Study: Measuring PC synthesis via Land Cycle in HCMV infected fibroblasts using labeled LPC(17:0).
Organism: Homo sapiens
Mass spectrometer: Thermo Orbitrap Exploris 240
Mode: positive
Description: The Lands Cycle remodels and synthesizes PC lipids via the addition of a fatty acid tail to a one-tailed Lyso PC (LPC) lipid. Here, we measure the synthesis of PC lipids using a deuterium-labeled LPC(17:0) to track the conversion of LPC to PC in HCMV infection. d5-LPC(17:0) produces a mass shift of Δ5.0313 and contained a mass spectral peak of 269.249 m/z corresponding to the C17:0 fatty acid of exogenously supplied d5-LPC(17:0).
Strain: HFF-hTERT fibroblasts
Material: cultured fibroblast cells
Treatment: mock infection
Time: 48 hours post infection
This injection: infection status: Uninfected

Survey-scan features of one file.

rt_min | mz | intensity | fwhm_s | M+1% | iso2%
27.57 | 642.5664 | 7.7e4 | 54 | 56 | -
27.57 | 568.3630 | 7.0e4 | 81 | - | -
27.59 | 439.4622 | 1.3e5 | 9 | 33 | -
27.59 | 614.5351 | 1.1e5 | 53 | - | -
27.59 | 546.4880 | 7.5e4 | 7 | - | -
27.61 | 489.3127 | 2.6e5 | 9 | 40 | 8
27.61 | 590.4334 | 5.9e4 | 10 | - | -
27.64 | 209.1172 | 2.6e5 | 20 | - | -
27.70 | 366.3730 | 3.6e5 | 9 | 25 | 4
27.70 | 506.4203 | 6.5e4 | 11 | - | -
27.71 | 419.3156 | 4.3e5 | 13 | 27 | 4
27.72 | 520.4360 | 2.9e5 | 11 | 28 | 7
27.72 | 441.2976 | 2.1e5 | 12 | 33 | -
27.72 | 587.5075 | 8.9e4 | 16 | - | -
27.78 | 507.3656 | 2.5e5 | 11 | 32 | 7
27.78 | 369.2999 | 1.8e5 | 15 | 27 | -
27.79 | 502.4103 | 4.9e5 | 12 | 33 | 6
27.79 | 586.5041 | 2.3e5 | 13 | - | -
27.79 | 341.2685 | 1.5e5 | 11 | 16 | -
28.15 | 209.1172 | 8.3e4 | 40 | - | -
29.00 | 209.1172 | 7.2e4 | 38 | - | -
29.63 | 209.1171 | 6.6e4 | 14 | - | -
29.66 | 513.8427 | 3.4e5 | 6 | - | -
